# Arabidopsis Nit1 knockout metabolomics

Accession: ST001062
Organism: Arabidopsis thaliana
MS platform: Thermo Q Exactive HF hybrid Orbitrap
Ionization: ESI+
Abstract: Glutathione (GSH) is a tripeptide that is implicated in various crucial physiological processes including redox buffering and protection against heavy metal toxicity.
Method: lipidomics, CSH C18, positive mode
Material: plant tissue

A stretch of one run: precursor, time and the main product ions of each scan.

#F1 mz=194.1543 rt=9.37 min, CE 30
98.0600 1; 104.0707 2; 129.0731 1; 135.0443 2; 194.1542 100

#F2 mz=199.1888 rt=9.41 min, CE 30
74.0966 2; 80.9480 2; 82.9450 1; 100.0757 1; 199.1889 100

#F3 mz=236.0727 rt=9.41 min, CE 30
104.0708 100; 133.1044 13; 135.0838 6; 141.0006 10; 143.0891 3; 171.1199 20; 219.0475 45; 219.2228 3; 236.0718 10

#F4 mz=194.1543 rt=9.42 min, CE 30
98.0601 1; 104.0709 2; 129.0729 1; 135.0440 2; 194.1541 100

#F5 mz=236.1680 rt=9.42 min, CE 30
104.0708 100; 105.0734 5; 133.1043 14; 135.0837 5; 141.0001 9; 171.1203 18; 219.0479 41; 219.2206 2; 236.1680 43

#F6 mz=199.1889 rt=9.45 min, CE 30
74.0966 1; 80.9480 2; 82.9450 1; 100.0758 1; 199.1889 100

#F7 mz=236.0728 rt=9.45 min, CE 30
104.0708 100; 105.0734 3; 133.1048 10; 135.0836 6; 141.0004 6; 171.1199 18; 219.0478 33; 236.0716 9

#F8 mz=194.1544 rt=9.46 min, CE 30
98.0603 1; 104.0708 3; 129.0732 1; 135.0441 2; 194.1542 100

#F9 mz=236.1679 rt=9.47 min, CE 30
104.0707 100; 105.0731 3; 107.0527 2; 133.1042 14; 135.0837 10; 141.0006 11; 171.1202 22; 219.0477 33; 236.1680 51

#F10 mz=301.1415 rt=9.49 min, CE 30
219.9759 1; 301.1419 100

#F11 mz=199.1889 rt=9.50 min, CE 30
74.0966 1; 80.9482 2; 82.9452 1; 100.0759 1; 199.1890 100

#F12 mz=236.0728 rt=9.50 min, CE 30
74.0602 2; 95.0495 2; 104.0708 100; 105.0733 4; 133.1042 14; 135.0844 4; 141.0007 10; 143.0895 2; 159.0838 3; 171.1204 23; 219.0479 43; 219.2462 2; 236.0721 11

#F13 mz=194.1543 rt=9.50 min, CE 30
98.0601 1; 104.0708 2; 129.0730 1; 135.0441 2; 194.1542 100

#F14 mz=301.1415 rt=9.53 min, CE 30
75.2819 1; 301.1420 100

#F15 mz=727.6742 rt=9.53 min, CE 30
80.8489 3; 80.8550 2; 181.9094 1; 304.2029 1; 727.6736 100

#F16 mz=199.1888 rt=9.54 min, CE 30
74.0967 1; 80.9481 2; 82.9450 1; 199.1889 100

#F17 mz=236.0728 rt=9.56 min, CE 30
104.0709 100; 105.0729 2; 133.1044 11; 135.0834 8; 141.0004 9; 143.0888 3; 171.1202 20; 219.0478 43; 219.2273 2; 236.0718 6

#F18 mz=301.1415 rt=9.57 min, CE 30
214.2809 2; 301.1421 100

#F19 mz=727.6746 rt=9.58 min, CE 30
181.9109 1; 219.2356 1; 275.8676 1; 327.0447 1; 549.5939 1; 727.6738 100

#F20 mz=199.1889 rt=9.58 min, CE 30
74.0966 2; 80.9480 1; 82.9450 1; 100.0758 1; 199.1889 100

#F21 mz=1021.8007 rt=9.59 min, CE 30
81.0700 1; 273.1827 2; 771.6046 7; 1003.7929 1; 1021.7992 100

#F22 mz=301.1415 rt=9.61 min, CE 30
71.9677 1; 301.1420 100

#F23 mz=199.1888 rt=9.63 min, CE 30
74.0965 2; 80.9481 2; 82.9449 1; 83.0855 1; 199.1890 100

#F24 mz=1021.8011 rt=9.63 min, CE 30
81.0702 1; 151.0753 1; 216.8306 2; 273.1837 4; 477.5194 1; 771.6080 11; 1021.7994 100

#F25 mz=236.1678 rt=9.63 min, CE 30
95.0498 6; 104.0708 100; 105.0733 4; 133.1046 12; 135.0837 6; 141.0006 10; 143.0894 3; 171.1207 18; 219.0481 35; 219.2341 2; 236.1680 39

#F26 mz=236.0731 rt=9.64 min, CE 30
104.0708 100; 115.0940 2; 133.1047 15; 135.0835 8; 141.0003 8; 143.0891 2; 171.1201 17; 219.0481 38; 236.0718 8

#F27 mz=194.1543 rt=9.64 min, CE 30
98.0601 1; 104.0708 2; 129.0734 1; 135.0444 3; 194.1542 100

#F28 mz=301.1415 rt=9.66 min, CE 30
217.8899 1; 301.1420 100

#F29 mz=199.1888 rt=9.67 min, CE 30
74.0966 1; 80.9481 2; 100.0759 1; 199.1890 100

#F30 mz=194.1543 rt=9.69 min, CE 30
98.0601 1; 104.0709 2; 129.0729 1; 135.0445 2; 194.1542 100
